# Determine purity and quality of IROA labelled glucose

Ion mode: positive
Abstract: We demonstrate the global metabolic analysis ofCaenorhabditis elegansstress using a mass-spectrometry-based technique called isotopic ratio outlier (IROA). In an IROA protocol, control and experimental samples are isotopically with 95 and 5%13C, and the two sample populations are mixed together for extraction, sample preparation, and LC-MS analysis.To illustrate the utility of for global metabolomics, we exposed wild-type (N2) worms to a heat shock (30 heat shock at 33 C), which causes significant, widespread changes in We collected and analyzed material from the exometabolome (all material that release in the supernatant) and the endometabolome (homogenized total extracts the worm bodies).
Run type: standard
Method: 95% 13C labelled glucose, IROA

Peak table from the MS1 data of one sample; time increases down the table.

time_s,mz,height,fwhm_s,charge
359,197.154,1.5e5,9,-
359,89.507,1.9e6,4,-
359,99.014,5.2e5,1,-
360,344.228,2.5e5,4,-
360,88.024,2.2e5,3,-
360,143.070,1.5e5,4,-
360,94.547,1.5e5,4,-
361,372.259,4.2e5,3,-
361,349.183,2.2e5,4,-
361,224.067,2.1e5,121,-
361,190.979,1.5e5,6,-
361,160.070,1.5e5,2,-
362,213.109,2.2e5,4,-
362,236.186,6.4e5,7,-
362,193.144,3.2e5,4,-
362,151.064,2.5e5,17,-
362,197.059,1.5e5,7,-
362,215.125,4.7e5,4,-
363,238.201,1.6e6,3,1
363,144.025,1.9e5,6,-
363,151.051,1.8e5,7,-
363,146.062,2.0e5,8,-
364,89.507,1.8e6,5,-
364,124.531,1.6e5,6,-
364,213.435,2.8e5,14,-
364,217.159,1.6e5,51,-
365,99.014,5.5e5,6,-
365,199.108,3.9e5,4,-
365,146.062,1.7e5,12,-
365,100.087,1.6e5,7,-
365,519.139,1.5e5,2,-
366,236.222,1.8e5,181,-
367,99.014,5.2e5,2,-
368,610.185,1.5e5,15,-
368,151.064,2.3e5,10,-
368,100.040,1.7e5,5,-
369,89.507,1.8e6,5,-
369,99.014,5.1e5,2,-
370,193.144,7.4e5,4,-
370,197.103,1.6e5,3,-
370,158.061,3.5e5,3,-
370,185.190,1.5e5,14,-
371,215.125,1.2e6,3,1
371,151.064,2.3e5,6,-
371,100.040,1.6e5,10,-
371,146.063,1.7e5,8,-
371,87.081,1.5e5,15,-
371,142.009,1.5e5,3,-
372,99.014,5.0e5,3,-
372,151.078,1.5e5,9,-
373,89.507,1.7e6,2,-
373,151.089,2.0e5,29,-
373,99.014,4.8e5,2,-
373,88.024,2.4e5,3,-
373,136.076,1.5e5,3,-
374,71.050,1.6e5,19,-
375,99.014,5.0e5,2,-
376,99.014,4.8e5,2,-
377,133.034,1.5e5,14,-
377,152.528,1.7e5,7,-
377,205.563,1.6e5,2,-
377,136.039,1.6e5,16,-
378,99.014,5.5e5,5,-
378,151.064,2.4e5,8,-
378,197.993,1.8e5,164,-
378,151.064,3.0e5,6,-
379,146.062,1.7e5,2,-
380,610.185,1.5e5,12,-
382,388.254,2.9e5,3,-
382,146.061,1.9e5,14,-
382,136.038,1.7e5,29,-
382,216.138,5.8e5,5,-
382,416.285,2.8e5,4,-
382,393.210,1.7e5,3,-
383,99.014,4.9e5,4,-
384,94.547,1.5e5,5,-
384,146.062,2.0e5,19,-
384,100.040,1.6e5,27,-
384,81.521,2.5e6,3,-
385,89.507,1.8e6,6,-
385,151.052,1.6e5,6,-
385,103.032,1.6e5,13,-
386,119.015,1.5e5,7,-
386,85.102,1.5e5,30,-
387,145.142,1.7e5,10,-
387,99.014,4.8e5,2,-
387,151.064,2.3e5,10,-
387,132.035,1.9e5,6,-
387,140.115,1.5e5,17,-
388,149.045,1.6e5,41,-
388,151.064,2.6e5,6,-
389,89.507,1.8e6,3,-
389,99.014,5.3e5,6,-
390,155.994,4.0e5,265,-
390,103.039,2.4e5,14,-
390,116.524,1.5e5,4,-
391,89.507,1.8e6,5,-
391,316.212,4.9e5,3,-
391,144.025,2.1e5,41,-
391,100.087,1.6e5,2,-
392,151.064,2.1e5,7,-
393,88.510,1.8e5,22,-
393,83.050,1.6e5,37,-
393,192.922,1.7e5,26,-
394,91.028,6.8e5,160,-
395,88.024,1.9e5,13,-
396,197.059,1.7e5,2,-
396,151.064,2.5e5,7,-
396,89.507,1.7e6,2,-
396,99.014,4.6e5,3,-
396,152.003,2.2e5,289,-
397,99.014,5.2e5,2,-
398,94.547,1.5e5,10,-
398,151.064,2.4e5,6,-
398,197.154,1.6e5,29,-
399,135.057,3.6e5,4,-
399,432.280,2.5e5,3,-
399,295.151,1.9e5,3,-
399,227.086,1.7e5,50,-
400,240.181,2.3e5,8,-
400,146.062,1.8e5,9,-
400,117.139,1.5e5,37,-
400,460.312,2.1e5,3,-
400,104.107,2.1e5,185,-
400,124.531,1.7e5,25,-
400,112.520,1.5e5,19,-
401,89.507,1.9e6,4,-
401,99.014,5.2e5,3,-
401,437.236,1.5e5,2,-
401,268.212,2.6e5,6,-
401,151.064,2.2e5,13,-
402,100.087,1.6e5,24,-
402,103.039,2.1e5,6,-
403,89.507,1.7e6,3,-
403,99.014,4.7e5,2,-
403,166.991,1.8e5,49,-
404,132.035,1.7e5,12,-
404,151.051,2.3e5,14,-
404,151.065,2.0e5,6,-
405,89.507,1.9e6,3,-
405,91.025,1.5e5,1,-
405,99.014,4.6e5,1,-
405,209.154,1.5e5,7,-
406,190.071,1.5e5,59,-
407,103.039,1.8e5,3,-
407,146.062,1.7e5,3,-
407,170.118,4.2e5,7,-
407,188.128,3.4e5,5,-
407,233.186,2.9e5,6,-
407,89.507,1.8e6,3,-
407,94.547,1.5e5,6,-
408,99.014,4.4e5,5,-
409,143.070,1.8e5,18,-
409,129.055,5.0e5,17,-
410,254.117,2.7e5,3,-
410,146.061,1.6e5,9,-
410,126.990,1.5e5,33,-
410,151.064,2.1e5,6,-
410,148.035,1.6e5,54,-
411,110.009,1.7e5,16,-
411,89.507,1.8e6,4,-
411,91.505,1.6e5,3,-
411,114.017,1.5e5,3,-
411,99.014,4.6e5,4,-
412,146.062,1.8e5,9,-
413,151.064,2.5e5,9,-
413,90.009,1.8e5,47,-
413,186.185,1.6e5,93,-
413,138.995,1.6e5,52,-
414,163.098,3.8e5,5,-
414,89.507,1.9e6,3,-
415,209.154,1.5e5,20,-
415,153.002,2.1e5,255,-
416,116.107,3.9e5,202,-
416,88.024,1.8e5,7,-
416,223.109,1.6e5,15,-
416,233.967,1.5e5,6,-
417,89.507,1.7e6,3,-
417,99.014,5.1e5,6,-
417,476.307,2.1e5,3,-
417,124.531,1.6e5,19,-
417,139.039,1.6e5,42,-
417,73.532,1.5e5,8,-
418,151.064,2.3e5,8,-
419,151.089,2.0e5,8,-
419,88.510,1.5e5,18,-
419,144.025,2.0e5,17,-
419,145.086,1.6e5,17,-
420,100.040,1.6e5,12,-
420,133.064,2.4e5,35,-
420,154.997,1.7e5,187,-
420,89.507,1.8e6,2,-
421,163.054,1.6e5,7,-
421,151.064,2.3e5,4,-
421,146.062,1.8e5,5,-
422,146.061,1.7e5,8,-
422,99.014,4.7e5,8,-
422,90.009,1.7e5,5,-
423,166.991,1.6e5,22,-
424,273.254,2.9e5,59,-
